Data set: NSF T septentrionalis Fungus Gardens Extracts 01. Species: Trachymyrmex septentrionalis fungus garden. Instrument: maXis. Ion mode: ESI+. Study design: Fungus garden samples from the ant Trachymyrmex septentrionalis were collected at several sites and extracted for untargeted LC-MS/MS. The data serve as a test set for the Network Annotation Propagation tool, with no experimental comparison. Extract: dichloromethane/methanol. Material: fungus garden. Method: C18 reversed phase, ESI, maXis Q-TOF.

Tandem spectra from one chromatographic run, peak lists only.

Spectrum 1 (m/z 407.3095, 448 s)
Strong: 303.1361; 287.7085; 287.2046; 278.7018; 278.2012; 277.1675; 273.1731; 269.1945; 259.1554
Medium: 315.1866; 301.1674; 297.1716; 296.2129; 291.1784; 288.2055; 274.1754; 269.7003; 265.1437; 260.1886; 260.1580; 241.1810; 241.1468

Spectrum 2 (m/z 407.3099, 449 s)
Strong: 296.2076; 287.2043; 278.7006; 278.1999; 259.1575; 241.1462
Medium: 297.1750; 296.7117; 289.8140; 289.1989; 288.2079; 287.7064; 281.2046; 280.2000; 279.1759; 278.7591; 273.1764; 269.1913; 260.1902; 255.1642; 251.1028; 191.1422

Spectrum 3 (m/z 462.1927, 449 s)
Strong: 462.1949; 418.2010; 383.3032; 350.1621
Medium: 460.2524; 442.3407; 436.1919; 419.2022; 413.1908; 366.3418; 360.2876; 351.1746; 350.3443; 327.2145; 325.2492; 305.0867; 298.8167; 290.1595; 264.0752; 209.1481; 205.1214; 195.1375

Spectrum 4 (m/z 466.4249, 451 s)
Strong: 466.4287; 367.3430; 366.3365; 309.2805
Medium: 326.3018; 310.2825
Weak: 464.3086; 410.3690; 392.3499; 366.2666; 353.3104; 352.3240; 309.3215; 302.2034; 212.1310; 207.0954; 184.1189; 175.1039; 167.9935

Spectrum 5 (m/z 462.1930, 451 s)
Strong: 462.1929; 419.1923; 418.1978; 366.3382; 347.1998; 309.2878; 279.1201; 270.2058; 191.1391; 187.1476; 167.9943
Medium: 460.4337; 397.1957; 365.1023; 345.2414; 339.1353; 332.2146; 326.1273; 323.1678; 286.1314; 262.1732; 197.0565

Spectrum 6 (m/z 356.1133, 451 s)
Strong: 356.1125; 300.0517; 287.1435
Medium: 341.1875; 329.2498; 323.1377; 301.0502; 300.0970; 288.1367; 268.0733; 231.0799; 215.1734; 213.0631; 194.0057; 191.1499; 175.1090
Weak: 245.1511

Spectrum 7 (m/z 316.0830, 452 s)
Strong: 316.0816; 260.0191
Medium: 281.0301; 274.0272; 262.0110; 261.0223; 260.0619; 257.0595; 249.1063; 241.1512; 239.2374; 235.0185; 225.0935; 206.0844; 181.1365; 179.9863; 167.9912
Weak: 226.2467

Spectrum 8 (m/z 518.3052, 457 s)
Strong: 415.2470; 414.2412; 391.2040; 310.1794; 188.1453
Medium: 518.3104; 368.9580; 336.1949; 332.1696; 328.9346; 313.1614; 312.1841; 311.1850; 287.1408; 233.1690; 231.1232; 228.1001; 227.1860; 214.0896; 189.1503; 183.0852; 182.9817

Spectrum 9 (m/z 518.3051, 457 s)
Strong: 415.2409; 414.2438; 310.1788; 188.1434
Medium: 518.2990; 499.2326; 458.3006; 417.8275; 392.2021; 391.2042; 336.1935; 332.1657; 321.1323; 315.1767; 310.3179; 287.1402; 273.2281; 237.0894; 228.0979; 216.1453; 208.1327; 201.0904

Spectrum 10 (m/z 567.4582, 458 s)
Strong: 366.3366; 296.2267; 295.2254
Medium: 482.3258; 467.2969; 453.2837; 368.3437; 367.3409; 347.2103; 331.2122; 329.2075; 326.3052; 312.1912; 310.2823; 309.2818; 302.2099; 283.1854; 246.1145
Weak: 311.1954; 297.2292; 290.1934; 254.2729

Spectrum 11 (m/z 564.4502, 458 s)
Strong: 367.3425; 366.3358; 295.2234
Medium: 495.3401; 481.3212; 467.3174; 457.2914; 347.2131; 329.1902; 311.1919; 309.2841; 301.2037; 293.2414
Weak: 513.3340; 485.3096; 392.2462; 348.2164; 301.7322; 282.1185; 264.2677; 255.2168; 167.9925

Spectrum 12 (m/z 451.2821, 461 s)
Strong: 378.2141; 377.2092
Medium: 449.3049; 406.3756; 395.2198; 377.2893; 368.1530; 360.3271; 354.3130; 353.3078; 346.1217; 340.1375; 323.0269; 298.8639; 293.0692; 284.1382; 259.1271; 257.2199; 239.1367; 235.0901; 232.9914; 176.0702

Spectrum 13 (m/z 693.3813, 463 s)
Strong: 693.3817
Medium: 523.4715
Weak: 691.4685; 578.4952; 577.5186; 576.4973; 524.4766; 511.2195; 500.9384; 499.2284; 425.2215; 398.2800; 376.3246; 363.2825; 299.2646; 260.0800; 243.2361; 241.1500; 230.1489; 225.2200; 212.1366; 182.1057

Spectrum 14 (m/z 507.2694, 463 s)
Strong: 507.2746
Medium: 425.9919; 249.1135
Weak: 489.2378; 438.2551; 427.3397; 426.9922; 423.2774; 384.1391; 372.2228; 367.2350; 359.1858; 350.3375; 312.1273; 295.1986; 293.0984; 280.1853; 271.0414; 259.0777; 250.1141; 244.1661; 216.0886

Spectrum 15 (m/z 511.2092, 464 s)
Strong: 511.2110
Medium: 509.4263; 509.3511; 509.3101; 509.2822; 508.4874; 508.3040; 505.3396; 427.3376; 426.9846; 403.3716; 379.0049; 375.1614; 345.2110; 319.1812; 276.1000; 273.0977; 243.2921; 235.0918; 207.1125; 191.1436; 169.9880

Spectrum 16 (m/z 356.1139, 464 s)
Strong: 356.1139; 322.1284; 300.0506
Medium: 323.1294; 266.0650; 207.0867; 190.1349; 189.1273; 175.1110; 173.0274
Weak: 324.1370; 310.1217; 309.1176; 308.1129; 301.0522; 297.1121; 267.0649; 265.0520; 206.0122; 194.0072; 193.0666; 179.9920

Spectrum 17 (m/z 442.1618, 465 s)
Strong: 360.0778; 278.0048
Medium: 442.1626; 439.2653; 398.1740; 376.1606; 343.8094; 326.1111; 317.2037; 309.1381; 288.1482; 287.1422; 281.0517; 280.0063; 279.1515; 251.1405; 232.9939; 207.9910; 197.1125; 193.0968; 191.1047; 188.0809

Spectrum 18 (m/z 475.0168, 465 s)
Strong: 309.0347; 308.0315; 276.0596; 275.0478; 249.0470
Medium: 363.1743; 310.0204; 308.1159; 277.0577; 264.0635; 251.0495; 250.0531; 211.1339; 174.0242
Weak: 309.0752; 306.9211; 253.0597; 224.0387; 223.0498; 204.9924; 199.0232; 173.0412

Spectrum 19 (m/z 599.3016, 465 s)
Strong: 599.2980; 537.2830
Medium: 551.3008; 538.2800; 534.8833; 533.3218; 525.2430; 509.2901; 509.2511; 406.2573; 359.1870; 355.2472; 343.2308; 341.1825; 331.2198; 291.0694; 272.1281; 255.2406; 239.1115; 238.1052; 204.9976; 199.0342

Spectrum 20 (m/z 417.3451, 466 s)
Strong: 417.3467
Medium: 395.2156; 386.1259; 343.0800; 225.1359; 219.1404; 205.1475; 186.1307; 167.9964
Weak: 415.2157; 351.1802; 303.2320; 302.2358; 275.1690; 273.1496; 205.1278; 205.0378; 192.1432; 191.2034; 187.1484; 175.1511; 169.9880

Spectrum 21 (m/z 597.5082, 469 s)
Strong: 516.4007; 343.2208; 256.2584; 253.2491; 235.2391; 200.2000
Medium: 595.4454; 573.1979; 551.3062; 431.2149; 373.2285; 356.2148; 327.2373; 300.2604; 288.0845; 257.2637; 236.2407; 230.1117; 221.1220; 194.1196; 179.1825; 179.0645

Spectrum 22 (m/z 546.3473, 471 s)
Strong: 478.2824; 308.2170; 250.1179; 182.0501
Medium: 485.2431; 483.1705; 453.1268; 380.3224; 329.2001; 307.2035; 294.1536; 264.1346; 238.0520; 237.0990; 226.0658; 211.1525; 208.0290; 196.0243; 184.0490; 183.0552; 181.1019; 177.1608

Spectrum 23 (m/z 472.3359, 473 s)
Strong: 472.3356; 236.1223; 219.0938
Medium: 452.3134; 323.3086; 299.1767; 237.1212; 225.0689; 220.0987
Weak: 433.2102; 343.2202; 295.1670; 288.0528; 278.1349; 240.1759; 226.0796; 223.1498; 221.0965; 212.9680; 206.1991; 193.0450; 187.0313

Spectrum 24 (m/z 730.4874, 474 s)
Strong: 397.4233; 396.4191; 378.4101
Medium: 728.5058; 568.4247; 414.4294; 379.4116
Weak: 665.6440; 617.3425; 575.5259; 569.4467; 550.4218; 522.4476; 473.3473; 413.2695; 398.4217; 380.4270; 368.3976; 335.2544; 312.2181; 277.0556; 195.0060

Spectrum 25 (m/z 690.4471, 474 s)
Strong: 690.4468
Medium: 673.4362; 672.4327; 613.4055; 568.4469; 567.4352
Weak: 688.3091; 674.4340; 654.4645; 632.4137; 631.4009; 618.2302; 614.4144; 569.4458; 553.4318; 551.4190; 428.3277; 378.2403; 367.3695; 294.1816; 257.1481; 193.0973

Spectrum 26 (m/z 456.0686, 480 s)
Strong: 289.0836; 272.0575; 255.0946; 207.0045
Medium: 291.0786; 290.0853; 257.1081; 256.1018; 228.0838; 208.9982; 208.0068; 191.9933; 182.0090; 179.9941
Weak: 312.9911; 274.0515; 273.0607; 244.0254; 181.0027; 177.9797; 175.0390

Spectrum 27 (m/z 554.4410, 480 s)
Strong: 341.3273; 340.3215; 283.2640
Medium: 554.4361; 471.3595; 366.3366
Weak: 472.3700; 429.2741; 377.4628; 342.3272; 300.2852; 285.2671; 284.2625; 175.1224

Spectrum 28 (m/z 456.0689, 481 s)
Strong: 290.0892; 289.0827; 272.0560; 255.0958; 207.0049; 179.9931
Medium: 312.9931; 291.0812; 273.0581; 257.1107; 256.0989; 208.9998; 208.0073; 191.9942; 182.0077; 181.0014
Weak: 280.0134; 274.0509; 258.1166; 228.0829; 227.0648; 194.0073

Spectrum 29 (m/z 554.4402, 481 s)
Strong: 340.3204; 283.2628
Medium: 341.3231
Weak: 554.4438; 471.3607; 366.3360; 342.3264; 284.2661

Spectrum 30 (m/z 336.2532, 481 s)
Strong: 336.2509; 224.1291
Medium: 334.1627; 319.3089; 312.0860; 297.1413; 296.1603; 264.1454; 257.2221; 256.3012; 256.2647; 256.2064; 226.1322; 225.1606; 225.1283; 224.2697; 201.1665; 191.1861
Weak: 329.2002; 283.2748; 277.1295; 224.1979

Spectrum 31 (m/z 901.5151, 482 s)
Strong: 901.5123; 629.3552; 573.2910; 483.2939; 445.2402; 439.2716; 401.2171; 345.1535; 255.1598; 229.1449; 217.1093; 211.1331; 173.0816
Medium: 801.4347; 673.3717; 630.3562; 611.3479; 457.2830; 402.2209; 383.2068; 357.1898; 339.1853

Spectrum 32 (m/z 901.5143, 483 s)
Strong: 901.5206; 573.2936; 483.2988; 457.2766; 445.2462; 402.2206; 401.2195; 256.1679; 255.1581; 229.1448; 211.1323
Medium: 847.4247; 673.3782; 629.3529; 484.2933; 439.2696; 427.2280; 421.2769; 345.1546; 339.1705; 217.1066; 173.0810

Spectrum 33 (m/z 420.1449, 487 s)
Strong: 285.0569; 284.0564
Medium: 418.1812; 286.0496; 238.0674; 179.9978
Weak: 418.3473; 402.1928; 402.1559; 285.1481; 284.2723; 283.2601; 266.1292; 252.0760; 251.0812; 250.0660; 224.0506; 216.1279; 202.1125; 193.1261; 193.1028; 168.9986

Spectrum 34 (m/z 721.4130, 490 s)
Strong: 721.4150
Medium: 552.5084; 551.5057; 195.0027
Weak: 693.4175; 613.3265; 564.5115; 552.4555; 524.4830; 454.2314; 436.0312; 395.2330; 378.3047; 317.2040; 309.2759; 307.2690; 305.2913; 299.2609; 287.1481; 259.1706; 232.0952; 207.2101

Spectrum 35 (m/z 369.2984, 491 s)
Strong: 369.2975
Medium: 283.2704; 219.1751
Weak: 350.3381; 312.2030; 247.1671; 243.2110; 204.1592; 201.1613; 198.1962

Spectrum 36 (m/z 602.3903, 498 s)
Strong: 586.3634; 585.3584; 431.2316; 413.2169; 239.1439
Medium: 588.3704; 499.1631; 432.2356; 416.2235; 414.2187; 404.1153; 382.3084; 368.2780; 364.0766; 358.1929; 331.3029; 322.3017; 294.2218; 286.1206; 240.1461; 211.1390; 186.0817

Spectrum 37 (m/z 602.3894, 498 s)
Strong: 586.3752; 585.3593; 413.2139
Medium: 587.3829; 435.2101; 431.2267; 416.2182; 414.2249; 364.0923; 357.0951; 356.0807; 339.1842; 307.2656; 303.1784; 303.1499; 252.2421; 240.1419; 239.1450; 234.1589; 229.1410; 211.1403; 185.0809

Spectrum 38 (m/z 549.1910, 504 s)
Strong: 396.0543; 395.0531; 377.0467; 229.0724; 228.0709
Medium: 547.4921; 397.0540; 395.2626; 355.7800; 328.1972; 301.2177; 295.1953; 261.2201; 251.1287; 210.0506; 206.0067; 185.0416; 184.1693; 184.0431; 183.1582; 168.9963; 167.9884

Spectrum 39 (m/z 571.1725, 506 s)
Strong: 571.1738; 569.5305; 404.1844
Medium: 405.1883; 399.0257; 396.4198; 378.4109; 377.0437; 331.2984; 317.2490; 244.0066
Weak: 569.2860; 553.5228; 400.0332; 379.0523; 373.3091; 371.1224; 368.3470; 318.2485; 313.2909; 296.2860; 293.2240

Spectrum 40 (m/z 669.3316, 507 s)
Strong: 669.3239; 652.4687; 613.2687; 557.2079; 370.1856; 369.1827; 313.1187; 283.1109; 181.0268
Medium: 653.4733; 651.4565; 650.4528; 634.4578; 615.2715; 614.2733; 558.2055; 383.1945; 314.1245; 245.0914; 241.0616; 227.0496; 189.0323

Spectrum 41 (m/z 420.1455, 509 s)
Strong: 420.1482; 364.0856; 316.0821; 260.0212; 253.1597; 197.0974
Medium: 417.2476; 366.0806; 365.0991; 317.0830; 261.0257; 254.1755; 254.1576; 253.2532; 240.1587; 212.0378; 206.1181; 202.1058; 180.0930; 176.0600; 167.9915
Weak: 360.2154

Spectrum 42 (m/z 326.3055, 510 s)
Strong: 326.3079
Medium: 307.2531; 284.2954; 265.1055; 207.0791; 200.1439; 199.9691; 196.1216; 195.1233; 180.0952

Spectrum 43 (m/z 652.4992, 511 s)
Strong: 310.2826; 309.2787
Medium: 636.4745; 618.4639
Weak: 637.4813; 619.4677; 311.2871

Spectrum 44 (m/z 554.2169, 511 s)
Strong: 239.1436; 225.0441; 223.0631
Medium: 554.2175; 357.0670; 356.1109; 355.0737; 316.0821; 301.0540; 300.0703; 299.0613; 285.0105; 266.9990; 240.1465; 225.0944; 224.0662
Weak: 499.1698; 457.1530; 303.0206; 281.0507; 231.0801; 204.0813

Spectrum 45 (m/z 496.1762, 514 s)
Strong: 284.0564; 207.1170; 193.1012
Medium: 478.1647; 286.0534; 285.0598; 270.0413; 233.1342; 220.1181; 219.1112; 218.1097; 208.1232; 205.1028; 191.0862; 182.1049; 181.0989; 179.0828; 178.0741; 167.9922
Weak: 251.0739; 250.0652; 194.1030

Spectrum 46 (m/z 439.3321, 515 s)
Strong: 437.1714; 381.1032; 294.2794; 277.2540; 271.1933; 265.2559; 257.1701; 256.1731; 247.2423; 220.1662; 181.1655; 177.1651; 176.0893; 175.0832
Medium: 437.2119; 393.3284; 351.2322; 300.1312; 269.0559; 254.1518; 197.1314; 182.1622

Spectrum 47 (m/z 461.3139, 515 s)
Strong: 461.3149
Medium: 195.1395
Weak: 447.3030; 444.4075; 443.2919; 415.3463; 387.2606; 361.0862; 348.1779; 339.1821; 323.0931; 309.2722; 299.0625; 293.2062; 267.2108; 266.0613; 216.1785; 215.1146; 208.0523; 192.1482; 191.1394; 185.1273

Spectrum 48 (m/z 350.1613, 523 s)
Strong: 168.9972; 167.9944
Medium: 350.1627; 292.1820; 266.2454; 226.1831; 218.2080; 182.1468; 170.0186

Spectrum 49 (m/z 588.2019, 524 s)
Strong: 570.1968; 466.1338; 403.2044; 311.2956
Medium: 586.3450; 585.3354; 529.3725; 507.2615; 467.1309; 459.3126; 446.3026; 405.2157; 404.2099; 403.2845; 325.1586; 287.1002; 283.0988; 269.0296; 266.2529; 220.0908; 205.0965; 193.1189

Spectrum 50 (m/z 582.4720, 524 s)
Strong: 369.3615; 368.3502; 311.2915
Medium: 582.4763; 394.3642; 370.3572; 312.2924; 277.0668
Weak: 522.3948; 418.2046; 417.1946; 396.3792; 396.2978; 395.3618; 394.2830; 392.4332; 383.2279; 381.1293; 371.3619; 353.3616; 246.1875; 215.1743

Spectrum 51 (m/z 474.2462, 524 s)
Strong: 474.2454; 418.1848; 192.1480; 191.1447
Medium: 420.1843; 419.1851; 324.1400; 281.1918; 268.0860; 225.1291; 191.2047; 173.1305
Weak: 426.2935; 418.2689; 341.3289; 325.1438; 295.2053; 285.1190; 265.1540; 226.1332; 223.1197; 194.0902

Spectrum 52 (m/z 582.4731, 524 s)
Strong: 369.3572; 368.3526; 311.2942
Medium: 582.4742; 328.3213; 312.2990
Weak: 567.2985; 487.2587; 451.2245; 399.0342; 395.3617; 394.3705; 377.2141; 370.3741; 365.1964; 326.3125; 325.2224; 313.2884; 310.9868; 270.2524; 266.1796

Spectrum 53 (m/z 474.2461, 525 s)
Strong: 474.2455; 419.1849; 418.1840; 191.1430
Medium: 324.1367; 284.1062; 268.0798; 210.1084; 192.1465
Weak: 471.3620; 378.2095; 366.3700; 310.2407; 294.2152; 267.1757; 240.0811; 228.0547; 225.1631; 212.1218; 207.1158; 174.1389; 173.1003

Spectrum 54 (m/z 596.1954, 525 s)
Strong: 596.1942; 540.1337; 446.0928; 191.1445
Medium: 542.1307; 541.1297; 448.1007; 447.0953; 383.2162; 356.1140; 338.2249; 299.3134; 298.3083; 297.2792; 192.1446; 167.9912
Weak: 593.2728; 484.0702; 415.1950; 391.0313; 279.1034; 239.1491

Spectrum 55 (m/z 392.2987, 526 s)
Strong: 293.1922; 275.1826; 197.1003; 181.1053
Medium: 333.1630; 313.1565; 300.0948; 295.1815; 294.1975; 287.1139; 276.1803; 265.2029; 248.0882; 235.1481; 228.1616; 223.1221; 222.1815; 207.1223; 205.1073; 196.1259; 195.1194; 182.1177

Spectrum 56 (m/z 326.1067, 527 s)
Strong: 242.2475; 199.9659
Medium: 324.3246; 243.2503; 201.9644; 200.9676; 166.9832; 165.9787
Weak: 324.2304; 311.3005; 270.1987; 269.1640; 241.9163; 227.1181; 221.8894; 212.0889; 209.1152; 168.9854

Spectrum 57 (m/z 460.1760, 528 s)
Strong: 356.1134; 237.1281; 209.1321
Medium: 404.1136; 357.1158; 293.1924; 279.1745; 238.1305; 222.1048; 210.1340; 207.0805
Weak: 460.1805; 300.0596; 294.1915; 235.1146; 211.1391; 209.0950; 195.0835

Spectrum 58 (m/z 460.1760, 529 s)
Strong: 356.1134; 293.1885; 237.1272
Medium: 460.1795; 457.2939; 428.4275; 404.1028; 357.1187; 349.1761; 326.3095; 314.2697; 279.1754; 271.0460; 239.1299; 238.1292; 224.1198; 222.1053; 216.1362; 208.0835; 202.0401; 195.1510; 179.9881

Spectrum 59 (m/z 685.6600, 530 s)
Strong: 362.3439; 324.3263
Medium: 683.4712; 683.4096; 563.4973; 514.0065; 449.2638; 408.1147; 406.3198; 387.3181; 384.3222; 369.3137; 361.1605; 352.2954; 351.3004; 325.3282; 266.2531; 251.2353; 243.2676; 242.2456; 197.1700; 196.1037

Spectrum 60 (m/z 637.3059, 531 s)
Strong: 637.3063; 393.0886
Medium: 581.2368; 525.1887; 449.1463; 337.0233; 260.9933
Weak: 635.3608; 625.2964; 583.3543; 582.2579; 577.5590; 525.3168; 395.0914; 394.0840; 338.0215; 324.3220; 307.1142; 304.1820; 268.2219; 257.0635; 233.1322
